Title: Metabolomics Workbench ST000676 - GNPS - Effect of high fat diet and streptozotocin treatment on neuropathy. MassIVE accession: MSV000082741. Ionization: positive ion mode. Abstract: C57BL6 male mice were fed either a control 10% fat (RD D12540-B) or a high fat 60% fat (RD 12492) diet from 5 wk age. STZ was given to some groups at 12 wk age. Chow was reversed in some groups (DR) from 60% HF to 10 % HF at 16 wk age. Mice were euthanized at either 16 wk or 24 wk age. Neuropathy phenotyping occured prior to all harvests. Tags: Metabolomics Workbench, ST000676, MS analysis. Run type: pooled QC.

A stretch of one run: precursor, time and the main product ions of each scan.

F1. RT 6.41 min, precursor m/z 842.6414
184.0729,0.11 784.5871,1.00 842.6349,0.29

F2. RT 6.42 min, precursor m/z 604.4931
191.1049,0.19 261.0750,0.11 288.2014,0.08 290.2238,0.53 334.2031,1.00 427.2557,0.91 427.2817,0.17 569.3403,0.22 569.4515,0.22 587.4604,0.37

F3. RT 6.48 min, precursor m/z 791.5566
184.0725,0.81 185.0748,0.09 605.5535,0.16 606.5560,1.00 649.5211,0.07 650.5250,0.88 733.6025,0.06 785.5933,0.09

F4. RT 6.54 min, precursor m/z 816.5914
184.0735,0.15 758.5745,0.15 816.5961,1.00

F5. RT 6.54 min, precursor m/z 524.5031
184.0673,0.06 236.2400,0.34 250.2569,0.23 254.2409,0.06 254.2493,0.03 476.4661,0.03 488.4857,0.10 506.4962,1.00 524.4989,0.23

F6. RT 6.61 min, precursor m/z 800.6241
184.0730,0.85 185.0759,0.15 186.0778,0.05 741.4656,0.03 742.5771,1.00 768.5900,0.05 790.5815,0.06

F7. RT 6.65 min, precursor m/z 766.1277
184.0731,0.54 185.0797,0.03 186.0808,0.03 341.3007,0.03 580.5293,0.02 580.5508,0.04 625.5228,1.00 707.4915,0.03 760.5787,0.09

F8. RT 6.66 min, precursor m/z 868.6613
184.0731,0.11 768.5940,0.02 810.6017,1.00 850.6693,0.02 868.6645,0.29

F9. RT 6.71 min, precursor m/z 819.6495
184.0732,0.28 185.0763,0.03 760.5884,0.09 761.5908,1.00

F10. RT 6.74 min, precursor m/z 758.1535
125.0000,0.03 184.0735,1.00 185.0766,0.03

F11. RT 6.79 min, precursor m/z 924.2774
281.0525,0.06 297.0840,0.04 341.0152,0.07 355.0674,0.24 371.1004,0.21 429.0859,0.21 445.1228,0.11 519.1500,0.04 889.2329,0.09 924.2751,1.00

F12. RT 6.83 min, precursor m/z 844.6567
184.0726,0.11 786.6029,1.00

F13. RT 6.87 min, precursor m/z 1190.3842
184.0759,0.04 749.5040,0.04 786.6042,0.61 787.6174,0.03 808.5868,1.00 809.5859,0.02 1190.3915,0.32

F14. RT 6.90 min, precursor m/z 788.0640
86.0976,0.03 124.9998,0.07 184.0726,1.00 185.0757,0.27 785.0904,0.04

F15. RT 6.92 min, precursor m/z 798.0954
184.0725,1.00 185.0755,0.10 608.5747,0.07 625.5134,0.06 626.5278,0.06 749.5086,0.13 750.5150,0.11 786.6049,0.92 787.6091,0.84 798.0922,0.28

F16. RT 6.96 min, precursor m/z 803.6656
184.0729,0.19 388.2910,0.01 413.2632,0.01 437.3145,0.01 743.5815,0.01 744.5719,0.01 745.5974,0.11 785.6515,0.01 786.6134,0.01 803.6624,1.00

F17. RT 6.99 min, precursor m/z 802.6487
184.0727,0.26 219.1748,0.03 603.5486,0.02 742.5836,0.03 744.5890,1.00 796.6038,0.03

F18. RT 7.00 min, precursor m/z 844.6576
184.0732,0.11 786.6052,1.00 844.6493,0.29

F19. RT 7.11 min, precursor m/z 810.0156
124.9989,0.04 184.0732,1.00 185.0722,0.02 604.5420,0.06 626.5284,0.08 750.5233,0.05 750.5545,0.04 785.5690,0.03

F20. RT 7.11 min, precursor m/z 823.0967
124.9997,0.03 184.0730,1.00 185.0777,0.03 764.6121,0.02 823.1014,0.03

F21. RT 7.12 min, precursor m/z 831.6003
184.0722,0.45 279.0865,0.07 535.5209,0.11 552.5160,0.08 648.5786,0.11 744.5765,0.11 772.5181,0.26 772.5895,0.24 773.6235,1.00 813.6954,0.12

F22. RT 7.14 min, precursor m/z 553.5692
252.2674,0.07 253.2724,0.07 264.2689,0.62 265.2726,0.65 282.2796,0.10 283.2830,0.10 505.5198,0.06 517.5193,0.20 535.5296,1.00

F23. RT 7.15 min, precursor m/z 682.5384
269.2277,0.05 293.2237,0.08 311.2357,0.08 337.2722,0.42 361.2741,0.10 385.2751,0.07 647.5043,0.49 647.5391,0.08 665.5148,0.37 682.5459,1.00

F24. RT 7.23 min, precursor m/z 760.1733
124.9996,0.03 184.0733,1.00 185.0753,0.03

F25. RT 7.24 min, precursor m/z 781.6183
184.0739,0.01 598.5562,0.05 638.5709,0.01 639.5566,0.01 639.5791,0.01 640.5660,0.11 722.5492,0.12 764.5074,0.01 764.5497,0.01 781.6115,1.00

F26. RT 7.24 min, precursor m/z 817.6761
184.0732,0.19 465.3392,0.04 634.6094,0.02 759.5719,0.02 759.6245,0.12 759.6608,0.04 799.6901,0.02 811.5959,0.02 811.6763,0.02 817.6748,1.00

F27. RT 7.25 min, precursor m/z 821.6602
184.0733,0.49 185.0760,0.06 579.5386,0.13 680.5596,0.03 720.5573,0.10 762.6096,0.09 763.6049,1.00

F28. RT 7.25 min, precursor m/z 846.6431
184.0733,0.16 788.6208,1.00 846.6493,0.64

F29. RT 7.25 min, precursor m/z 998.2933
281.0526,0.05 297.0833,0.02 341.0182,0.05 355.0709,0.13 371.1054,0.14 429.0929,0.14 445.1265,0.11 503.1112,0.06 963.2637,0.10 998.2937,1.00

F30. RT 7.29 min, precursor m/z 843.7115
184.0730,0.18 785.6570,1.00 787.6111,0.03

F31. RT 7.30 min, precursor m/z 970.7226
262.2507,0.04 264.2692,0.08 610.5942,0.08 628.6033,0.69 646.6261,0.06 790.6601,0.04 796.6187,0.19 796.6615,0.04 952.7055,0.78 970.7281,1.00

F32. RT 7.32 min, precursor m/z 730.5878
307.2984,0.05 337.2762,0.40 338.2778,0.64 339.2814,0.40 392.2979,0.26 393.2962,0.35 394.2994,0.21 462.2908,0.05 588.5439,0.06 589.5475,1.00

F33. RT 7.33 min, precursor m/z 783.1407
125.0031,0.03 184.0725,1.00 598.5563,0.03 599.5520,0.07 600.5670,0.07 641.5712,0.10 722.5417,0.07 723.5569,0.15 724.5539,0.07 758.5543,0.06

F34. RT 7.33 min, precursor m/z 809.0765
184.0731,0.53 624.5621,0.16 625.5275,0.09 625.5787,0.76 748.5657,0.27 749.5681,1.00 750.5733,0.08 751.5458,0.08 784.5820,0.11 784.6233,0.06

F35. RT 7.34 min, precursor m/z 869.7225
184.0728,0.14 811.6724,1.00 869.7233,0.16

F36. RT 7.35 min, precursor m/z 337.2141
59.0640,1.00 69.0729,0.03 81.0710,0.04 279.0981,0.06 337.2163,0.53

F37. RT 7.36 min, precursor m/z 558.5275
285.2422,0.28 313.2746,0.30 341.3078,0.02 521.7961,0.03 523.4741,1.00 541.4777,0.05

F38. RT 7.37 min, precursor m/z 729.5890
337.2748,1.00 338.2799,0.91 340.2939,0.09 390.2766,0.06 391.2813,0.06 392.2917,0.46 393.2969,0.52 460.2827,0.09 461.2874,0.08 588.5483,0.57

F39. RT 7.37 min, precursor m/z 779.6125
361.2727,0.25 362.2755,0.24 387.2928,0.90 388.2971,1.00 392.2980,0.42 393.3021,0.41 418.3093,0.29 419.3167,0.24 637.5635,0.15 638.5605,0.94

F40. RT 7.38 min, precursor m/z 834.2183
184.0739,0.27 355.0718,0.29 371.1046,0.38 445.1258,0.19 650.5966,0.75 651.6097,0.15 774.5674,0.40 774.5948,0.46 775.5844,0.44 834.2253,1.00

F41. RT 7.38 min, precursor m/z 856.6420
184.0730,0.11 797.6454,0.01 798.6356,0.18 853.8739,0.01 856.6474,1.00

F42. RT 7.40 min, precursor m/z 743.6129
184.0721,0.12 185.0781,0.10 580.5240,0.17 584.5695,0.17 602.5516,0.14 602.5915,0.50 700.5043,0.16 708.5981,0.16 725.5908,0.13 743.6153,1.00

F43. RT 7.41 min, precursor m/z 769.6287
184.0720,0.27 185.0693,0.08 606.5555,0.15 610.5955,0.28 628.5485,0.24 628.6088,1.00 708.5906,0.15 710.5053,0.08 726.5156,0.08 751.6280,0.22

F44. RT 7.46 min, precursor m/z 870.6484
146.9796,0.01 184.0712,0.05 685.6355,0.01 687.5825,0.04 811.5740,0.21 811.6750,0.02 812.6302,0.55 812.6909,0.09 870.6370,1.00

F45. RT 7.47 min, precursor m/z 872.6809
184.0721,0.12 687.6461,0.02 814.6353,1.00 872.6681,0.62

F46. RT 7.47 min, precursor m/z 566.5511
236.2400,0.32 252.2671,0.05 254.2470,0.05 264.2708,0.23 493.4013,0.16 518.5278,0.04 518.5552,0.03 530.5370,0.11 548.5472,1.00 566.5484,0.28

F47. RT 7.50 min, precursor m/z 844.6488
184.0733,0.09 369.3549,0.03 661.5582,0.07 664.6273,0.08 682.6421,0.16 785.5499,0.27 786.6021,1.00

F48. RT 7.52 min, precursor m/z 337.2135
59.0626,1.00 279.0881,0.04 337.2128,0.54

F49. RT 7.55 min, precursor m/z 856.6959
184.0751,0.20 673.5255,0.03 673.5747,0.03 796.6345,0.07 797.4897,0.03 797.5287,0.06 798.5157,0.03 798.6390,1.00 821.6328,0.03

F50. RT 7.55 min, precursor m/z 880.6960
184.0724,0.11 639.5943,0.03 795.6338,0.02 821.6750,0.03 822.6421,1.00

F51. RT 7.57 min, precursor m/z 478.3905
88.1129,0.81 167.9902,0.05 396.4326,0.08 478.3966,1.00

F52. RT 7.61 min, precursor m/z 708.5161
383.1417,0.01 439.1982,0.03 495.2672,0.15 551.3299,0.17 575.5016,0.01 607.3879,0.28 663.4557,0.53 667.2195,0.01 708.5118,1.00

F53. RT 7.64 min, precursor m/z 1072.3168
281.0496,0.04 341.0168,0.06 355.0703,0.16 371.1004,0.15 429.0895,0.10 445.1208,0.10 503.1077,0.05 519.1426,0.03 1037.2642,0.14 1072.3142,1.00

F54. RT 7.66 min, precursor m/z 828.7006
184.0716,0.19 282.2877,0.05 300.2943,0.09 318.3067,0.03 630.6212,0.06 648.6281,0.48 666.6411,1.00 769.5464,0.04 769.5797,0.06 770.5948,0.04

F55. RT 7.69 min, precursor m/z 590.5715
133.0875,0.02 133.1042,0.03 195.1221,0.30 250.2471,0.03 573.3973,0.06 573.4210,0.06 590.5712,1.00

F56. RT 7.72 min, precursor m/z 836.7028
652.6038,0.09 653.6057,0.54 776.5972,0.10 777.5967,1.00

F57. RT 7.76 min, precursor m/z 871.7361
184.0730,0.14 812.5803,0.03 813.6891,1.00 871.7437,0.15

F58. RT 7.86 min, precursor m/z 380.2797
60.0824,0.08 102.1292,1.00 149.0213,0.08 251.0505,0.15 345.1961,0.02 363.3058,0.12 380.2819,0.05

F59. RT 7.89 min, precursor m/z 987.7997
184.0746,0.11 813.6836,0.83 987.8043,1.00

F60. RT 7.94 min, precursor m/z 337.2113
59.0628,1.00

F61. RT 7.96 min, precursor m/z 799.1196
184.0731,1.00 391.2798,0.57 799.1168,0.18

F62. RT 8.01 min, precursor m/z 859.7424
184.0736,0.12 801.6863,1.00 859.7387,0.24

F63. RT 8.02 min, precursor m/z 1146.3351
281.0507,0.04 341.0155,0.04 355.0718,0.14 371.1029,0.13 429.0898,0.12 445.1212,0.09 503.1084,0.04 519.1389,0.02 1111.2925,0.13 1146.3341,1.00

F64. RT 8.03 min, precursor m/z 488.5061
89.0583,0.09 107.0682,0.25 275.2610,0.15 289.2716,0.27 303.2930,0.08 430.3839,0.16 471.4706,0.15 471.4911,0.08 471.5106,0.08 488.4995,1.00

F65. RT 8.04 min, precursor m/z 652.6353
355.2877,0.69 379.2904,0.52 407.3270,0.17 435.3495,0.23 519.4499,0.16 547.4814,0.22 575.4927,0.22 617.5588,0.26 634.6060,0.14 652.6337,1.00

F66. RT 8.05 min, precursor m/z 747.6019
469.3387,1.00 606.5997,0.85 730.5635,0.31

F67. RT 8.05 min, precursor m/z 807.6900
184.0720,0.23 624.5016,0.14 624.5481,0.26 624.5746,0.14 624.6146,0.17 624.6381,0.15 643.5123,0.29 730.5234,0.13 748.4791,0.14 748.6156,1.00

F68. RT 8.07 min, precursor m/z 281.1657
121.0294,0.04 122.0354,0.03 123.0323,0.04 149.0232,0.44 150.0263,0.73 151.0279,1.00 205.0893,0.04 206.0917,0.08 207.0921,0.14 281.1682,0.18

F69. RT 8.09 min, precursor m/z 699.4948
579.5034,0.03 579.5380,0.03 579.5574,0.12 601.5180,0.14 601.5450,0.02 617.4933,0.07 617.5288,0.10 639.1674,0.05 667.4865,0.14 699.5000,1.00

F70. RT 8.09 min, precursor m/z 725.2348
59.0635,0.08 335.1249,0.29 643.5040,0.81 643.5336,0.86 643.5574,0.61 665.4597,0.89 665.4966,0.14 666.4874,0.41 725.2291,1.00

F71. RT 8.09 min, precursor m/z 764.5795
102.1286,0.08 465.3619,0.03 467.3828,0.09 491.3797,0.17 493.4011,0.04 575.5103,0.14 579.5413,0.16 603.5400,0.06 663.4597,0.04 764.5845,1.00

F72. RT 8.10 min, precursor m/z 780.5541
264.2736,0.15 597.4835,0.07 600.6068,0.09 602.6123,0.03 618.6234,0.03 720.5034,0.03 721.4766,0.02 745.6196,0.04 778.1803,0.02 780.5575,1.00

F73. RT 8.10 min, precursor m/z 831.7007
184.0725,0.14 185.0800,0.02 650.6409,0.03 651.6483,0.18 668.6545,0.05 669.6631,0.31 771.5812,0.02 788.5654,0.02 824.6539,0.03 831.7000,1.00

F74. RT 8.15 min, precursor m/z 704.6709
59.0631,0.08 184.0711,0.03 335.2240,0.04 369.3577,0.06 370.3499,0.01 370.3631,0.02 628.5845,0.02 628.6171,0.05 646.6268,0.05 704.6688,1.00

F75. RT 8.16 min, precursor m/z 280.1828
121.0283,0.05 122.0317,0.04 149.0232,1.00 150.0266,1.00 205.0855,0.06 206.0888,0.17

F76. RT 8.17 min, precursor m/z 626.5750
109.1028,0.02 313.2741,0.05 327.2914,0.29 339.2891,0.32 353.3018,0.06 591.5411,1.00 609.4963,0.03 609.5372,0.06 609.5640,0.02 626.5721,0.36

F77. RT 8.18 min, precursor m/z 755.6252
59.0610,0.01 59.0658,0.04 755.6192,1.00

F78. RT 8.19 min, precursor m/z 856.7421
184.0722,1.00 694.6865,0.42 761.5082,0.50 796.5870,0.68 796.6308,0.57 797.5977,0.74 797.6235,0.34 798.6174,0.79 838.7188,0.93 839.5684,0.47

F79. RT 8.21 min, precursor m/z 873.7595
184.0732,0.13 815.7043,1.00 873.7598,0.20

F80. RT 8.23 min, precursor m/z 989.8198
184.0727,0.11 815.7034,0.93 989.8148,1.00

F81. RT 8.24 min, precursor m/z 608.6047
236.2381,0.19 250.2527,0.12 254.2517,0.05 264.2668,0.05 572.5659,0.04 572.5905,0.06 588.7133,0.02 590.5873,1.00 608.5989,0.23

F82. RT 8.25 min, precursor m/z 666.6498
59.0629,0.03 337.2759,0.05 369.3328,0.04 369.3550,0.03 607.5845,0.03 610.4370,0.03 630.6309,0.06 631.5632,0.18 648.6352,0.15 666.6464,1.00

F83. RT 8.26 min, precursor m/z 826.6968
184.0737,0.36 654.6161,0.03 654.6380,0.05 767.6218,0.02 778.6016,0.20 778.6504,0.03 809.6421,0.04 815.7073,1.00

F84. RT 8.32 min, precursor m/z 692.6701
59.0627,0.06 301.1415,0.11 302.1444,0.07 413.2671,0.23 414.2713,0.34 577.5242,0.01 616.6047,0.03 674.6417,0.01 675.5787,0.01 692.6694,1.00

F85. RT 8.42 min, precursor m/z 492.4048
60.0822,0.03 83.0527,0.03 102.1297,1.00 410.4408,0.07 492.4093,0.61

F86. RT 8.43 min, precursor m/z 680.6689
59.0628,0.05 381.3031,0.05 383.3177,0.06 439.2061,0.04 463.3792,0.04 495.2657,0.20 551.3304,0.22 607.3929,0.32 663.4566,1.00 680.6686,0.56

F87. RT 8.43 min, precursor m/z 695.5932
579.5127,0.04 579.5430,0.04 580.5366,1.00 604.6086,0.05

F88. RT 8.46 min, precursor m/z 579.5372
301.1409,1.00 579.5355,0.50

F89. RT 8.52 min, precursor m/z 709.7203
88.1127,0.17 496.2629,0.05 604.5685,0.03 604.5906,0.04 604.6141,0.04 608.3998,0.05 622.6056,0.07 664.4476,0.04 664.4687,0.07 709.7217,1.00

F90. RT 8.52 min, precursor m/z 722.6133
59.0622,0.04 161.1350,0.03 301.2162,0.03 319.2287,0.09 369.3534,1.00 607.5593,0.03 663.4519,0.03 687.5817,0.12 705.5154,0.02 722.6079,0.96

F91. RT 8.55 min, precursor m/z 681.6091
440.2114,0.04 495.2679,0.06 496.2740,0.12 551.3306,0.04 552.3389,0.18 608.3988,0.27 663.4556,0.02 664.4576,1.00

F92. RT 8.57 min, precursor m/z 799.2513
59.0628,0.06 184.0693,0.06 337.2725,0.03 391.2857,0.05 391.3073,0.02 392.3228,0.01 799.2599,1.00

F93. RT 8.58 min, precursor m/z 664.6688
440.2078,0.21 495.2702,0.22 496.2708,0.68 551.3262,0.21 552.3318,0.47 552.3520,0.18 607.3747,0.14 608.3982,1.00 646.6409,0.44 664.6689,0.92

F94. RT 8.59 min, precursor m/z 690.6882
59.0628,0.08 184.0780,0.01 393.3300,0.01 413.2896,0.02 571.3192,0.01 575.5119,0.02 655.5543,0.06 672.5802,0.03 672.6174,0.04 690.6849,1.00

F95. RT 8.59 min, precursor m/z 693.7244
88.1126,0.26 301.1456,0.15 302.1497,0.20 413.2698,0.26 414.2675,0.61 415.2712,0.42 579.5411,0.15 630.6207,0.33 658.5854,0.43 693.7286,1.00

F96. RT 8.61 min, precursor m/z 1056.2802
267.0014,0.01 281.0511,0.03 341.0223,0.03 355.0702,0.10 371.1018,0.13 429.0895,0.07 445.1207,0.08 503.1107,0.01 519.1415,0.01 1056.2843,1.00

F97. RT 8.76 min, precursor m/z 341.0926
152.0632,0.06 281.2400,0.04 341.0938,1.00

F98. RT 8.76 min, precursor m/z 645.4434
161.1999,0.02 262.2588,0.04 263.2609,0.03 264.2636,0.03 345.1635,0.02 367.3392,0.03 369.3511,0.13 383.3311,0.02 439.2740,0.01 645.4487,1.00

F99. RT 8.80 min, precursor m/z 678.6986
59.0617,0.08 291.2326,0.03 369.3511,0.10 580.5363,0.13 643.5504,0.07 643.5721,0.07 660.6622,0.17 661.4533,0.15 661.4798,0.05 678.6894,1.00

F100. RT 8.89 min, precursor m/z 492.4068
102.1275,0.99 149.0259,0.03 411.1080,0.07 475.2953,0.06 492.4100,1.00
